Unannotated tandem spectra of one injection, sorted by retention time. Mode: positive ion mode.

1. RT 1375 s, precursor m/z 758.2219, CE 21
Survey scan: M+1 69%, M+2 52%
758.2218 1.00; 299.0615 0.30; 359.0287 0.16; 429.0889 0.15; 415.0358 0.14; 355.0707 0.11; 341.0181 0.09; 503.1082 0.09; 149.0450 0.08; 221.0845 0.08; 281.0511 0.08; 184.0737 0.06; 239.0948 0.05; 167.0555 0.04; 225.0436 0.04; 653.8557 0.03; 285.0097 0.03; 295.1022 0.03; 85.8699 0.03; 248.9325 0.02; 122.0026 0.02; 155.1881 0.02

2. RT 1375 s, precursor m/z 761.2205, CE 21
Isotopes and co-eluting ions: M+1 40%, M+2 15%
184.0733 1.00; 761.2203 0.97; 221.0839 0.09; 483.4960 0.09; 636.9036 0.08; 281.0517 0.08; 725.6136 0.08; 284.9461 0.08; 236.8177 0.08; 274.2988 0.07; 365.1176 0.07; 347.8264 0.07

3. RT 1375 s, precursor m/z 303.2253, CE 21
102.1277 1.00; 247.8629 0.26; 101.8904 0.24; 164.9590 0.22; 57.0283 0.21

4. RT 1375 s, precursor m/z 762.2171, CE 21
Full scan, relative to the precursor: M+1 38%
762.2193 1.00; 184.0734 0.41; 216.0995 0.17; 637.4019 0.15; 425.8037 0.14; 102.0419 0.13; 440.4652 0.13; 122.0349 0.13; 437.3479 0.13

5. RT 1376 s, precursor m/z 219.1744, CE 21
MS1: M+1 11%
219.1743 1.00; 203.0851 0.37; 60.9789 0.07; 84.0037 0.06

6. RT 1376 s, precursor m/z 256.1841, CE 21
256.1842 1.00; 194.0092 0.13

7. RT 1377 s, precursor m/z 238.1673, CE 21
238.1670 1.00; 131.0855 0.26; 132.0888 0.18; 75.9786 0.06

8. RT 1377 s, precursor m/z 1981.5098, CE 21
203.0854 1.00; 500.2567 0.24; 238.5507 0.20; 169.0277 0.20; 253.1830 0.20; 1114.4893 0.20; 151.6201 0.20; 576.7858 0.19; 393.0032 0.19; 284.5221 0.19; 297.4457 0.18; 179.0493 0.18; 163.1962 0.17

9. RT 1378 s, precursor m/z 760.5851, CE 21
184.0733 1.00; 760.5837 0.82; 299.0622 0.36; 505.1057 0.21; 281.0517 0.15; 341.0198 0.12; 300.0632 0.12; 221.0849 0.11; 149.0450 0.10; 430.0888 0.10; 357.0693 0.10; 225.0423 0.09; 359.0279 0.09; 361.0277 0.09; 417.0349 0.08; 356.0704 0.08; 355.0707 0.07; 431.0894 0.07; 564.7486 0.06; 415.0381 0.06; 721.4662 0.06; 438.1278 0.06; 131.0462 0.06; 685.1562 0.06; 712.3292 0.06

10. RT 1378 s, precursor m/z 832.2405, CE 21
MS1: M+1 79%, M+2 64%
832.2393 1.00; 355.0697 0.41; 415.0370 0.15; 299.0620 0.14; 281.0519 0.10; 221.0850 0.10; 503.1104 0.06; 448.7322 0.06; 782.9559 0.06; 329.7138 0.05; 630.0297 0.05; 520.9572 0.05; 220.2762 0.05; 656.6848 0.05; 757.8131 0.05; 459.7224 0.05; 156.1586 0.04; 154.0112 0.04; 170.7926 0.04

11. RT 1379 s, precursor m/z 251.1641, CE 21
251.1643 1.00; 203.0856 0.73; 195.0229 0.12; 139.0295 0.12; 73.0856 0.11; 217.9523 0.11; 74.9253 0.10; 186.8451 0.10

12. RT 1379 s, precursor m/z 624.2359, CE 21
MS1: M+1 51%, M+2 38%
624.2350 1.00; 221.0845 0.53; 239.0955 0.46; 225.0433 0.46; 295.1041 0.45; 287.8767 0.32; 381.1397 0.29; 238.7331 0.26; 120.0223 0.26; 164.9021 0.25

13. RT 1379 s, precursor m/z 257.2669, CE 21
257.2668 1.00; 203.0851 0.26; 181.7812 0.05; 75.9036 0.05; 232.9631 0.05; 168.1084 0.04

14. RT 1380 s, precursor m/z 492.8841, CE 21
102.1275 1.00; 202.0769 0.39; 158.9637 0.11; 203.0844 0.07; 305.0164 0.07; 144.1880 0.07; 488.9839 0.06; 102.0758 0.06; 326.4018 0.06; 308.9869 0.05; 110.0579 0.05; 150.8584 0.05

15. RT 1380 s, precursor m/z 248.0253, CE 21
248.0249 1.00; 202.0774 0.51; 174.9729 0.15; 81.1097 0.10; 66.0109 0.10; 126.1461 0.08; 203.0817 0.08

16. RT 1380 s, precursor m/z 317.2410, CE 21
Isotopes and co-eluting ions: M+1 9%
202.0776 1.00; 102.1278 0.98; 297.8573 0.24; 203.0836 0.21; 176.1594 0.20; 69.9497 0.19; 272.2433 0.18; 280.2743 0.18

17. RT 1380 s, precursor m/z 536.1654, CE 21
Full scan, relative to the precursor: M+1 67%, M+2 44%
202.0776 1.00; 536.1653 0.51; 299.0623 0.28; 203.0851 0.21; 149.0451 0.19; 227.0578 0.18; 87.0107 0.18; 281.0510 0.17; 453.1428 0.16; 84.0034 0.16

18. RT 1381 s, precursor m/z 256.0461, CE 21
256.0459 1.00; 194.0092 0.66; 202.0775 0.25; 176.0714 0.05; 203.0856 0.05; 196.1217 0.05; 199.8163 0.04; 88.0758 0.04; 194.8830 0.04

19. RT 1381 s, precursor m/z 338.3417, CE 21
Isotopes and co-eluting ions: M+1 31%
338.3416 1.00; 202.0776 0.39; 203.0838 0.08; 309.8462 0.07; 166.9927 0.06

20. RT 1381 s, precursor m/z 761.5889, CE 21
761.5880 1.00; 202.0776 0.91; 184.0736 0.84; 299.0622 0.26; 283.0498 0.19; 556.4102 0.17; 417.0355 0.16; 281.0515 0.16; 722.4647 0.16; 139.1307 0.16; 130.0071 0.15; 513.5499 0.15; 203.0841 0.15; 273.9234 0.15; 133.1258 0.14; 123.8403 0.14

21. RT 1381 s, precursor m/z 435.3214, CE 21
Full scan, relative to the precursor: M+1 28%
202.0776 1.00; 203.0853 0.22; 297.1526 0.21; 60.9769 0.21; 70.0777 0.20; 199.1754 0.20; 104.9216 0.20; 381.2309 0.19

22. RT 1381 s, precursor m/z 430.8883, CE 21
202.0776 1.00; 158.9637 0.68; 294.8797 0.26; 430.8860 0.23; 98.9841 0.22; 203.0851 0.18; 375.3995 0.18; 318.9218 0.15; 71.0052 0.15; 295.0794 0.14; 82.9039 0.13

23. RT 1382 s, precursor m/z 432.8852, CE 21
202.0774 1.00; 98.9843 0.30; 203.0859 0.29; 415.2519 0.19; 195.2442 0.16; 104.0647 0.16

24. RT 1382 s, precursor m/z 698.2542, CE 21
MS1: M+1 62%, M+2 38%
698.2545 1.00; 221.0845 0.39; 239.0946 0.37; 295.1029 0.37; 225.0432 0.35; 369.1222 0.31; 149.0448 0.23; 237.2403 0.18; 395.6879 0.17; 257.2013 0.15; 171.2102 0.15; 150.0864 0.15; 336.1754 0.15

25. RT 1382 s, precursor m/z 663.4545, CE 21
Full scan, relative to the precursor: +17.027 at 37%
663.4550 1.00; 551.3274 0.91; 495.2646 0.55; 607.3895 0.48; 342.7366 0.24; 532.7208 0.23; 335.3478 0.23; 292.9913 0.22; 634.6017 0.22; 279.2699 0.21; 187.0554 0.20; 140.0270 0.20; 292.2513 0.20; 450.3802 0.20; 253.1652 0.20

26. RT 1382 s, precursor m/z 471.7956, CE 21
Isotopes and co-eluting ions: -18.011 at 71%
315.1138 1.00; 53.1612 0.95; 373.8720 0.94; 153.7412 0.89; 134.5238 0.83; 84.1587 0.82; 135.4755 0.80; 150.5321 0.77; 71.4310 0.75; 78.4929 0.73; 200.2116 0.72; 70.7874 0.72; 60.4472 0.70

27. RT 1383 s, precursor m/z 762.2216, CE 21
203.0854 1.00; 762.2201 0.86; 184.0735 0.58; 110.0809 0.17; 91.9723 0.17; 436.2430 0.16; 645.3458 0.16; 446.7413 0.16; 566.1291 0.15; 455.3922 0.14

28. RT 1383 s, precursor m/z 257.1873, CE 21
257.1877 1.00; 227.8650 0.08

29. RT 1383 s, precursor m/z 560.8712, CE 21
158.9639 1.00; 340.2703 0.82; 394.0579 0.82; 327.2382 0.78; 478.3926 0.76; 418.0670 0.73

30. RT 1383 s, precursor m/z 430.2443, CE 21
158.9641 1.00; 360.0292 0.38; 430.2444 0.36; 98.9842 0.32; 269.9847 0.29; 60.0143 0.29; 400.0429 0.28; 320.9200 0.27; 357.4051 0.26; 171.0968 0.26; 380.3557 0.23

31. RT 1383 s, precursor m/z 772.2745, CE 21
772.2748 1.00; 281.0514 0.87; 631.0936 0.75; 331.9458 0.70; 273.2540 0.66; 121.1094 0.65

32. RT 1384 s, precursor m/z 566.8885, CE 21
536.7244 1.00; 88.1009 0.97; 485.1736 0.95; 525.8185 0.94; 557.9575 0.93; 116.1195 0.91; 409.4553 0.91; 66.0429 0.89; 434.6908 0.85; 409.8795 0.84

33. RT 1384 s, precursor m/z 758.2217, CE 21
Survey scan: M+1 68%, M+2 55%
758.2214 1.00; 299.0615 0.28; 503.1086 0.16; 359.0290 0.16; 429.0887 0.15; 355.0706 0.11; 281.0516 0.11; 415.0364 0.10; 184.0733 0.10; 221.0844 0.07; 149.0448 0.07; 239.0950 0.06; 167.0555 0.05; 225.0431 0.05; 341.0177 0.05; 573.2068 0.03; 375.3716 0.03; 285.0090 0.02; 117.0168 0.02; 95.8960 0.02

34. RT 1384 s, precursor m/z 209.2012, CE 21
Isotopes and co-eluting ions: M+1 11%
209.2012 1.00; 149.0230 0.02; 203.1259 0.02; 146.0210 0.02; 66.9381 0.02; 133.8627 0.01; 54.0827 0.01; 102.9263 0.01

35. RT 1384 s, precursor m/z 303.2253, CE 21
203.0860 1.00; 102.1278 0.52; 193.2575 0.18; 301.5722 0.18; 169.7029 0.17; 54.0214 0.16; 174.7610 0.16; 64.6998 0.16; 53.1058 0.15

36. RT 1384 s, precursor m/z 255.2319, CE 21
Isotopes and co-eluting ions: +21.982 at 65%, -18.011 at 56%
194.0096 1.00; 203.0856 0.98; 255.2318 0.36; 78.0146 0.19; 121.0572 0.16; 52.0684 0.16; 175.2170 0.15; 53.0287 0.15

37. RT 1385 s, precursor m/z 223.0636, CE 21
223.0634 1.00; 202.0902 0.37; 149.0234 0.36; 159.8492 0.23; 158.1507 0.21; 55.9173 0.21; 211.1330 0.19

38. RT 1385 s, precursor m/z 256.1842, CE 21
256.1842 1.00; 194.0092 0.12; 203.0853 0.06

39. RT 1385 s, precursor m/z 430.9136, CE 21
203.0853 1.00; 158.9640 0.68; 98.9840 0.40; 58.0664 0.19; 208.9526 0.19; 64.9775 0.18; 58.9803 0.18; 95.9223 0.16; 60.0776 0.16

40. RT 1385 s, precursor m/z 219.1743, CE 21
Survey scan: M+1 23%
219.1742 1.00; 203.0849 0.28; 66.9832 0.06; 172.2043 0.06; 65.0200 0.05; 77.0176 0.05; 153.8835 0.05

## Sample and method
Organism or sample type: Homo sapiens; human cytomegalovirus
Mass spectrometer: Thermo Orbitrap Exploris 240
Treatment: HCMV infection with vehicle (water)
Material: cultured primary fibroblast cells
Strain: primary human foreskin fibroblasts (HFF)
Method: positive mode, reversed phase C18
Time: 72 hours post infection
Sample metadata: dna synthesis inhibtor: H20 Time
Data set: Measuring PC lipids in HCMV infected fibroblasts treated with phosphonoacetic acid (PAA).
